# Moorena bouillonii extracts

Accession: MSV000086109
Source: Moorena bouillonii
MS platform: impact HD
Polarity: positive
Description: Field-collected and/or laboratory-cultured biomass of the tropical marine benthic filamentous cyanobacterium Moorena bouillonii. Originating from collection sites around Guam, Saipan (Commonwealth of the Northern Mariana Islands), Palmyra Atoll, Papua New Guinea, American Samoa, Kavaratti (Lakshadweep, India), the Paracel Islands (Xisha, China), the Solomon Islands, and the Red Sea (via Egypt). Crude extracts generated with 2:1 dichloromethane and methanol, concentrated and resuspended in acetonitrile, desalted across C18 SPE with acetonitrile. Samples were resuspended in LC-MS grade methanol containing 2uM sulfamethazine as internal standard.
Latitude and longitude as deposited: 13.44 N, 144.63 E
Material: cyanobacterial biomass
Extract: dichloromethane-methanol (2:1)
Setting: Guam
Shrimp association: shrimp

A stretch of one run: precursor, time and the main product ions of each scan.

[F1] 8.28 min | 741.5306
#peak_mz | int
741.5304 | 999
420.2054 | 532
456.1846 | 334
421.2122 | 168
655.4952 | 158
458.1822 | 156
422.2055 | 146
457.1874 | 79
656.4972 | 52
738.6606 | 48
738.6046 | 47
739.6371 | 38
657.5024 | 35
569.4494 | 32
724.4731 | 32
739.5861 | 29
384.2250 | 23
423.1982 | 23
460.1806 | 21
459.1848 | 21
696.4285 | 20
660.4565 | 20
600.5206 | 20
619.5395 | 17
399.2000 | 17
434.1972 | 16
396.3583 | 15
658.5012 | 14
424.1985 | 14
453.3656 | 14
398.2933 | 14
618.5443 | 14
380.3820 | 13

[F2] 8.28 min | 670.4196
#peak_mz | int
380.2097 | 999
416.1881 | 496
382.2073 | 251
381.2135 | 248
418.1836 | 243
283.2526 | 225
311.2838 | 175
668.6202 | 140
670.4158 | 125
417.1899 | 121
667.5484 | 102
668.5510 | 100
667.5927 | 87
383.2098 | 81
419.1907 | 78
585.5561 | 56
284.2532 | 53
634.4412 | 48
312.2894 | 43
434.1982 | 41
420.1794 | 37
398.2228 | 32
344.2348 | 30
105.0419 | 27
668.4379 | 25
158.0953 | 25
653.6465 | 24
638.3936 | 22
137.0333 | 22
475.4120 | 21
636.4414 | 21
436.1940 | 20

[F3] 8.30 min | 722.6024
#peak_mz | int
722.6028 | 999
719.6523 | 156
105.0399 | 129
720.6622 | 122
104.0335 | 77
670.4843 | 55
720.5838 | 38
600.5283 | 32
720.5144 | 27
688.4944 | 26
599.5773 | 22
602.5212 | 22
720.4739 | 20
601.5236 | 19
706.4512 | 19
380.2048 | 17
686.4424 | 17
168.0789 | 16
259.0965 | 15
416.3621 | 15
417.1871 | 15
600.5822 | 15
719.5162 | 14
689.4800 | 14
414.3678 | 13
719.4592 | 13
422.2126 | 13
344.2287 | 13
671.5024 | 13
79.0235 | 12

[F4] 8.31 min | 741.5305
#peak_mz | int
741.5302 | 999
420.2067 | 774
456.1824 | 533
458.1815 | 262
422.2074 | 227
655.4965 | 203
421.2110 | 180
738.6010 | 125
457.1877 | 116
656.4939 | 104
739.6373 | 72
738.7081 | 55
423.2040 | 41
657.5836 | 41
338.1596 | 39
458.3222 | 34
670.4740 | 34
569.4510 | 31
460.1838 | 29
459.1756 | 28
706.4597 | 27

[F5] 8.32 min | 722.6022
#peak_mz | int
722.6024 | 999
719.6607 | 128
720.6647 | 107
104.0337 | 99
105.0410 | 91
720.6003 | 64
670.4738 | 47
706.4607 | 43
671.4861 | 42
600.5228 | 42
688.4812 | 32
416.1822 | 27
718.6535 | 27
672.4830 | 26
599.5740 | 25
708.4483 | 22
719.4556 | 21
719.5244 | 21
719.5682 | 20
687.4982 | 20
689.5025 | 19
600.5748 | 19
420.2012 | 17
351.1681 | 16
720.4564 | 16
601.5292 | 14
603.5314 | 14
470.3311 | 14
453.1874 | 14
619.5418 | 13
381.2143 | 13

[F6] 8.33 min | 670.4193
#peak_mz | int
380.2101 | 999
416.1876 | 519
418.1866 | 423
382.2072 | 400
381.2139 | 215
670.4227 | 165
311.2832 | 145
283.2511 | 143
417.1896 | 119
668.6023 | 117
668.5532 | 112
419.1866 | 77
667.5468 | 75
667.6021 | 73
383.2135 | 71
434.2011 | 68
585.5623 | 67
638.3903 | 60
420.1859 | 48
344.2305 | 48
634.4453 | 45
158.0948 | 43
586.5643 | 40
312.2859 | 38
284.2568 | 37
345.2416 | 36
667.6761 | 35
398.2260 | 33
297.2701 | 31
173.1127 | 25
414.3620 | 22
313.2906 | 21
338.1617 | 21

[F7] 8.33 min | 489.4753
#peak_mz | int
489.4741 | 999
166.1248 | 176
198.1165 | 173
487.3610 | 100
207.1701 | 89
151.1005 | 71
221.1831 | 61
110.0553 | 47
208.1662 | 46
419.3907 | 43
152.1042 | 30

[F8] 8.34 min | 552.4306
#peak_mz | int
205.1407 | 999
459.3583 | 500
472.3647 | 487
550.6251 | 422
157.0783 | 351
336.2338 | 342
119.0589 | 331
147.0935 | 317
159.0951 | 276
145.0779 | 267
191.1244 | 259
133.0759 | 252
171.0954 | 250
197.1137 | 230
460.3602 | 226
121.0748 | 216
105.0408 | 211
135.0554 | 199
349.2420 | 198
185.1116 | 190
161.1102 | 184
173.1116 | 183
321.2113 | 179
206.1440 | 177
165.1050 | 173
177.1444 | 171
107.0573 | 169
211.1307 | 165
187.1288 | 156
231.1572 | 155
473.3693 | 154
109.0734 | 152
149.0727 | 146
95.0554 | 145
143.0618 | 144
177.1078 | 144

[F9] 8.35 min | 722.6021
#peak_mz | int
722.6041 | 999
105.0407 | 196
719.6544 | 162
104.0331 | 100
670.4844 | 98
720.6702 | 92
600.5275 | 70
688.4927 | 66
720.5866 | 56
719.4915 | 43
718.6611 | 33
706.4681 | 30
602.5272 | 29
671.4874 | 29
380.2084 | 29
599.5745 | 28
601.5328 | 26
689.5078 | 24
95.0554 | 23
686.4623 | 23
420.2037 | 23
380.1738 | 23
685.4302 | 21
422.2158 | 20
687.4795 | 19
618.5480 | 19
350.2551 | 19
438.2100 | 18
720.5162 | 18
166.1038 | 17
719.5651 | 17
416.3579 | 16
442.2797 | 16
720.4814 | 16

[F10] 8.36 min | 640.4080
#peak_mz | int
604.4320 | 999
640.4070 | 484
605.4349 | 426
606.4321 | 406
638.5530 | 209
283.2513 | 128
607.4342 | 114
637.5662 | 99
638.6306 | 82
105.0417 | 39
517.4726 | 34
311.2828 | 33
568.4570 | 32
255.2186 | 27
604.3583 | 26
158.0946 | 25
171.0943 | 25
562.4273 | 24
116.0433 | 23
416.1891 | 23
637.3474 | 22
295.2277 | 22
338.1674 | 22
272.1810 | 21

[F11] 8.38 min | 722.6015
#peak_mz | int
722.6027 | 999
719.6522 | 170
105.0409 | 114
720.6650 | 108
688.4896 | 100
670.4785 | 97
104.0342 | 57
706.4539 | 47
720.5588 | 37
671.4763 | 33
380.1730 | 32
600.5300 | 29
689.4708 | 28
420.2117 | 27
600.5701 | 27
672.4775 | 24
686.4618 | 24
599.5732 | 24
719.5590 | 23
416.1501 | 20
384.2244 | 20
601.5286 | 17
603.5289 | 17
106.0459 | 17
673.5010 | 17
414.3664 | 17
691.4969 | 16
634.4880 | 16
708.4445 | 16
166.9306 | 15
422.2073 | 15
720.4763 | 15

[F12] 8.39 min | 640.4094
#peak_mz | int
604.4297 | 999
605.4323 | 398
606.4299 | 392
640.4108 | 346
638.5494 | 171
283.2516 | 126
607.4346 | 82
638.6584 | 76
637.5810 | 69
637.5212 | 52
158.0951 | 44
637.6321 | 44
568.4600 | 42
311.2791 | 40
608.4326 | 34
284.2548 | 33
517.4539 | 29
284.2075 | 23
105.0430 | 22
569.4489 | 22

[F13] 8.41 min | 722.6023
#peak_mz | int
722.6020 | 999
719.6569 | 145
105.0422 | 104
720.6558 | 97
104.0341 | 96
670.4794 | 73
688.4875 | 65
420.2084 | 56
380.1764 | 50
720.5976 | 49
689.4968 | 45
671.4847 | 44
706.4530 | 37
456.1832 | 35
719.5924 | 34
672.4800 | 33
600.5249 | 33
602.5215 | 30
690.4906 | 30
719.5470 | 28
600.5883 | 24
422.2133 | 24
599.5721 | 24
601.5279 | 24
709.4556 | 23
401.3355 | 20
708.4498 | 19
456.3271 | 19
421.2164 | 18
720.4667 | 17
410.3925 | 17
686.4731 | 16
168.0376 | 15
687.4795 | 15
603.5272 | 15

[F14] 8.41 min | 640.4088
#peak_mz | int
604.4307 | 999
605.4346 | 496
640.4071 | 414
606.4322 | 401
638.5428 | 179
607.4276 | 85
311.2828 | 77
637.5248 | 76
638.6456 | 67
283.2483 | 52
608.4290 | 40
568.4509 | 37
637.6068 | 31
475.4226 | 30
107.0586 | 28
380.1736 | 27
158.0995 | 23
241.1236 | 23
569.4485 | 22

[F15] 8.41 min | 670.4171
#peak_mz | int
380.2100 | 999
416.1880 | 448
382.2079 | 329
381.2124 | 229
418.1860 | 207
311.2854 | 183
283.2503 | 177
670.4193 | 144
417.1928 | 135
668.6364 | 126
668.5560 | 90
667.5912 | 87
667.5457 | 81
638.4011 | 74
585.5585 | 62
419.1859 | 59
383.2082 | 48
344.2297 | 44
312.2892 | 43
398.2192 | 36
656.6655 | 30
384.1973 | 28
119.0576 | 27
284.2531 | 27
400.2238 | 27
667.6587 | 26
651.5549 | 26
635.4438 | 24
116.0269 | 23
345.2347 | 23
297.2665 | 21
434.1989 | 21
634.4464 | 21
650.5680 | 20

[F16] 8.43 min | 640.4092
#peak_mz | int
604.4320 | 999
605.4337 | 482
640.4098 | 471
606.4330 | 331
638.5464 | 168
607.4310 | 135
283.2523 | 127
638.6541 | 93
105.0422 | 68
637.5230 | 66
158.0952 | 62
568.4551 | 58
637.5728 | 57
255.2197 | 45
216.0852 | 35
284.2573 | 34
608.4345 | 31
562.4203 | 26
569.4628 | 26
311.2833 | 24
217.1411 | 21
517.4622 | 21
185.1067 | 20

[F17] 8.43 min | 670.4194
#peak_mz | int
380.2108 | 999
416.1879 | 418
382.2088 | 334
418.1852 | 279
381.2146 | 262
311.2858 | 223
283.2513 | 187
668.6180 | 161
417.1931 | 156
667.5458 | 143
670.4228 | 143
668.5505 | 120
638.3910 | 92
344.2312 | 77
585.5579 | 69
419.1856 | 68
312.2848 | 62
383.2091 | 61
634.4473 | 51
284.2509 | 43
667.6449 | 38
639.3901 | 36
158.0934 | 33
116.0244 | 31
602.4163 | 30
420.1854 | 26
173.0407 | 25
586.5798 | 25
236.0777 | 23
345.2396 | 23
105.0405 | 21
398.2225 | 21
429.4349 | 21
636.4365 | 20

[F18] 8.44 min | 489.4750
#peak_mz | int
489.4747 | 999
198.1177 | 147
166.1242 | 141
151.0982 | 127
487.3557 | 113
110.0557 | 99
487.3204 | 99
207.1700 | 81
221.1808 | 42

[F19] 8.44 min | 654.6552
#peak_mz | int
654.6544 | 999
652.5739 | 317
652.6398 | 157
652.6747 | 123
651.5871 | 86
311.2806 | 75
618.4470 | 64
134.0698 | 56
616.4330 | 49
619.4518 | 46
651.5249 | 45
570.5385 | 43
372.3465 | 42
105.0420 | 38
571.5478 | 34
569.5321 | 32
620.4449 | 30
316.2991 | 28

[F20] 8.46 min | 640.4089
#peak_mz | int
604.4316 | 999
605.4368 | 482
640.4097 | 466
606.4302 | 384
638.5431 | 171
607.4328 | 110
637.5298 | 102
283.2500 | 99
637.5709 | 65
638.6525 | 62
105.0401 | 56
216.0845 | 51
255.2174 | 50
158.0952 | 46
562.4219 | 39
568.4595 | 37
517.4625 | 35
311.2805 | 35
109.0738 | 31
312.2905 | 25
475.4118 | 25
447.3862 | 21
380.1775 | 21
194.0469 | 21
569.4605 | 20

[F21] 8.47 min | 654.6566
#peak_mz | int
654.6533 | 999
652.5770 | 254
618.4475 | 110
652.6390 | 97
651.5947 | 93
652.4808 | 70
571.5468 | 57
620.4484 | 57
134.0700 | 47
619.4554 | 46
372.3535 | 45
283.2535 | 42
616.4440 | 42
311.2951 | 37
386.3714 | 37
105.0423 | 37
621.4586 | 36
617.4268 | 33
380.1677 | 32
652.4242 | 32
382.1647 | 32
274.2415 | 30
107.0600 | 29
651.5509 | 29
638.5593 | 28

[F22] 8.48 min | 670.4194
#peak_mz | int
380.2096 | 999
416.1867 | 377
382.2083 | 346
418.1872 | 295
381.2154 | 286
283.2518 | 189
311.2827 | 176
668.6229 | 132
670.4193 | 120
417.1940 | 105
668.5505 | 99
383.2128 | 86
667.6155 | 68
344.2349 | 61
667.5511 | 59
419.1848 | 57
638.3900 | 55
284.2534 | 49
585.5552 | 46
586.5659 | 39
105.0409 | 39
398.2198 | 36
312.2903 | 28
345.2335 | 27
420.1811 | 25
95.0539 | 25
384.2014 | 23
634.4336 | 23
436.1973 | 22

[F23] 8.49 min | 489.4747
#peak_mz | int
489.4745 | 999
166.1261 | 174
198.1187 | 157
487.3492 | 101
151.0987 | 86
110.0556 | 73
207.1699 | 63
487.4910 | 43
221.1813 | 41

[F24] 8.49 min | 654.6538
#peak_mz | int
654.6556 | 999
652.5808 | 328
618.4487 | 166
652.6448 | 107
651.5864 | 98
617.4412 | 78
619.4525 | 73
616.4320 | 54
283.2483 | 51
582.4608 | 42
571.5422 | 42
651.6575 | 40
121.0651 | 37
177.1490 | 36
133.0788 | 34
382.1744 | 34
415.3791 | 34
465.3084 | 32
372.3447 | 30
274.2464 | 29

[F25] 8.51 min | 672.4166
#peak_mz | int
380.2099 | 999
416.1870 | 792
670.6486 | 607
670.4201 | 466
418.1869 | 398
382.2083 | 395
672.4140 | 294
381.2107 | 216
417.1900 | 198
638.3903 | 164
669.6208 | 135
419.1889 | 125
420.1812 | 101
585.5581 | 94
634.4396 | 94
669.5557 | 83
383.2034 | 72
311.2792 | 69
434.2003 | 61
640.3877 | 57
284.2571 | 54
384.2090 | 45
344.2356 | 44
421.1824 | 44
669.4894 | 42
380.3882 | 40
503.4391 | 40
283.2472 | 37
475.4055 | 32
586.5757 | 32
639.3992 | 31
431.2665 | 30
669.3403 | 29

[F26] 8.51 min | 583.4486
#peak_mz | int
147.0936 | 999
157.0795 | 885
145.0766 | 771
131.0604 | 699
159.0938 | 680
197.1121 | 672
153.1035 | 669
201.1452 | 619
580.5385 | 608
173.1107 | 581
223.1356 | 581
121.0754 | 570
581.2769 | 566
109.0730 | 562
209.1152 | 558
105.0412 | 543
205.1404 | 543
151.0878 | 509
581.4669 | 505
189.1463 | 490
581.5308 | 490
165.0706 | 448
207.1182 | 429
119.0584 | 418
135.0910 | 403
133.0752 | 391
123.0898 | 383
580.4890 | 383
380.3833 | 380
143.0641 | 368
137.0711 | 342
184.1053 | 315
199.1308 | 311
221.1167 | 311
163.0911 | 308
175.1265 | 304

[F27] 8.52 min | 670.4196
#peak_mz | int
380.2100 | 999
416.1874 | 579
418.1839 | 400
382.2071 | 333
381.2147 | 275
283.2509 | 232
311.2841 | 219
668.6263 | 200
668.5493 | 129
670.4241 | 105
417.1914 | 104
638.3933 | 94
667.5549 | 92
383.2152 | 59
634.4394 | 58
667.6761 | 51
586.5641 | 50
635.4536 | 47
419.1909 | 46
344.2278 | 39
585.5687 | 39
284.2587 | 34
666.6105 | 33
420.1821 | 32
312.2892 | 30
105.0402 | 29
206.1447 | 25

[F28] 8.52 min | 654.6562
#peak_mz | int
654.6517 | 999
652.5746 | 263
618.4434 | 118
620.4498 | 109
652.6320 | 102
283.2498 | 80
619.4468 | 80
652.4075 | 64
651.5274 | 61
651.6432 | 46
380.1723 | 44
370.3208 | 38
651.5857 | 37
621.4609 | 34
165.1086 | 30
633.5696 | 27
311.2836 | 27
260.2184 | 27
362.3647 | 23
616.4372 | 23

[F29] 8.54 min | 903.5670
#peak_mz | int
903.5666 | 999
627.2355 | 878
661.2998 | 471
520.2433 | 414
575.2603 | 405
567.2161 | 396
628.2412 | 385
606.2829 | 370
626.2313 | 316
629.2362 | 308
591.2595 | 307
592.2640 | 258
662.3057 | 248
607.2852 | 214
886.5613 | 190
623.2864 | 178
576.2590 | 160
885.5423 | 154
635.2871 | 149
593.2693 | 136
568.2230 | 130
595.2558 | 128
887.5667 | 126
521.2457 | 114
515.2396 | 98
630.2324 | 96
487.2472 | 90
516.2472 | 89
519.2347 | 86
901.5749 | 84
224.1518 | 83
492.2537 | 80
589.2808 | 80
505.2234 | 78
563.2657 | 78
569.2236 | 69

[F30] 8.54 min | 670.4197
#peak_mz | int
380.2102 | 999
382.2066 | 315
416.1885 | 303
418.1850 | 298
381.2116 | 202
283.2502 | 163
668.6291 | 158
311.2835 | 149
670.4189 | 142
417.1921 | 79
383.2111 | 73
312.2876 | 67
667.5464 | 67
344.2302 | 55
668.5718 | 54
419.1828 | 48
634.4417 | 46
638.3915 | 40
105.0408 | 38
420.1826 | 38
585.5595 | 37
430.3063 | 28
284.2587 | 26
636.4417 | 25
251.1170 | 23
432.3712 | 23
650.5703 | 21
380.3751 | 21
436.1953 | 21

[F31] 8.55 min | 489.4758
#peak_mz | int
489.4741 | 999
198.1183 | 237
151.1004 | 134
487.3634 | 115
166.1273 | 111
207.1669 | 90
486.4980 | 87
110.0554 | 62
221.1868 | 51
419.3880 | 45

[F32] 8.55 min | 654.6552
#peak_mz | int
654.6566 | 999
618.4482 | 351
652.5729 | 170
619.4466 | 169
620.4440 | 135
652.6271 | 108
652.5037 | 75
651.5757 | 63
621.4429 | 62
651.6295 | 54
311.2854 | 49
616.4278 | 49
382.1726 | 42
283.2541 | 40
652.6798 | 37
380.1658 | 34
582.4599 | 33
620.5532 | 30
288.2582 | 30
105.0419 | 28
652.4091 | 26
414.3656 | 25
651.4976 | 24
398.3638 | 23

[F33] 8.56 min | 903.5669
#peak_mz | int
627.2369 | 999
903.5706 | 579
567.2157 | 408
628.2361 | 398
661.3054 | 373
575.2662 | 359
626.2285 | 346
520.2446 | 313
591.2584 | 287
606.2857 | 281
629.2380 | 259
592.2632 | 242
568.2156 | 222
662.3079 | 189
901.5953 | 175
519.2430 | 155
521.2493 | 145
886.5646 | 139
576.2713 | 130
623.2839 | 124
607.2898 | 119
569.2134 | 118
593.2751 | 101
885.5221 | 98
515.2412 | 80
887.5746 | 80
649.3130 | 75
622.2776 | 71
548.2809 | 68
630.2345 | 67
595.2548 | 67
492.2502 | 66
650.3162 | 66
635.2875 | 65
460.2255 | 61
667.3083 | 61

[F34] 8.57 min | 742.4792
#peak_mz | int
420.2060 | 999
456.1832 | 790
458.1838 | 481
422.2032 | 435
421.2093 | 342
740.7323 | 276
457.1863 | 256
740.6045 | 144
460.1779 | 124
459.1866 | 88
209.0585 | 86
739.6907 | 82
739.6168 | 80
657.5785 | 76
423.2111 | 70
338.1602 | 66
105.0414 | 56
424.2112 | 56
738.6179 | 51
122.0685 | 50
739.4292 | 50
724.4708 | 48
414.3601 | 46
707.4646 | 45
224.1451 | 43
310.3377 | 43
670.4706 | 38

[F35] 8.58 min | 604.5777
#peak_mz | int
604.5773 | 999
602.5836 | 379
601.6461 | 127
601.5478 | 71
601.5938 | 70
601.5073 | 66
602.4868 | 51
123.0896 | 45
515.5164 | 44
95.0560 | 40
317.3070 | 39
105.0400 | 39
197.0605 | 30
457.4053 | 30
380.3814 | 29
347.2692 | 29
306.2769 | 29
517.5430 | 29

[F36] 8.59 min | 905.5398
#peak_mz | int
627.2372 | 999
905.5414 | 638
567.2141 | 569
628.2390 | 405
629.2347 | 378
661.3033 | 319
626.2288 | 274
903.5637 | 264
575.2667 | 216
568.2145 | 178
569.2160 | 151
662.3046 | 133
606.2842 | 125
630.2388 | 122
591.2568 | 120
592.2628 | 105
885.5234 | 97
520.2430 | 80
649.3051 | 71
515.2436 | 64
886.5305 | 54
570.2147 | 51
593.2781 | 51
663.3115 | 50
576.2673 | 46
667.3121 | 42
607.2800 | 40
902.5873 | 33
519.2319 | 33
623.2883 | 33
460.2256 | 30
668.3128 | 30
631.2390 | 30
521.2397 | 29
901.5811 | 28
887.5786 | 28

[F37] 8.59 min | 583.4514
#peak_mz | int
153.1045 | 999
119.0582 | 863
580.5145 | 863
207.1216 | 795
173.1078 | 689
123.0908 | 680
145.0781 | 671
581.5155 | 617
197.1159 | 612
209.1147 | 574
581.5762 | 574
133.0771 | 531
121.0747 | 510
156.0775 | 506
581.2710 | 497
160.0967 | 421
159.0938 | 417
123.0520 | 412
581.3218 | 408
249.1503 | 391
105.0386 | 366
107.0573 | 357
283.2528 | 323
165.0657 | 315
267.1046 | 315
147.0927 | 298
81.0387 | 293
212.1367 | 293
185.1104 | 285
237.1488 | 281

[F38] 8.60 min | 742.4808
#peak_mz | int
420.2060 | 999
456.1857 | 463
458.1835 | 401
422.2033 | 343
421.2086 | 220
740.7288 | 211
457.1891 | 192
740.6312 | 116
423.2063 | 73
460.1788 | 73
739.6324 | 71
459.1835 | 65
739.5919 | 57
384.2321 | 41
725.4706 | 36
338.1632 | 35
708.4494 | 34
197.0596 | 33
739.7128 | 33
105.0422 | 31
310.3317 | 31
706.4648 | 30
414.3706 | 28
279.1086 | 24
462.3573 | 24
657.5787 | 24
724.4696 | 23
740.0734 | 23

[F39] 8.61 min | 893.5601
#peak_mz | int
539.2399 | 999
540.2437 | 368
893.5591 | 279
615.2567 | 245
616.2607 | 87
541.2495 | 73
614.2465 | 37
617.2618 | 25
583.2285 | 23

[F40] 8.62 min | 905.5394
#peak_mz | int
627.2369 | 999
905.5394 | 634
567.2145 | 504
628.2389 | 392
629.2355 | 359
626.2320 | 287
661.3021 | 189
568.2152 | 171
569.2145 | 168
903.5614 | 145
630.2349 | 139
575.2628 | 129
591.2591 | 95
662.3065 | 88
592.2654 | 66
570.2173 | 63
576.2659 | 48
886.5261 | 37
902.5897 | 37
515.2448 | 36
649.3041 | 36
606.2823 | 35
623.2824 | 33
885.5203 | 27
224.1462 | 25
624.2852 | 23
667.3138 | 23
520.2466 | 22
870.5655 | 21
871.5566 | 20
607.2737 | 20
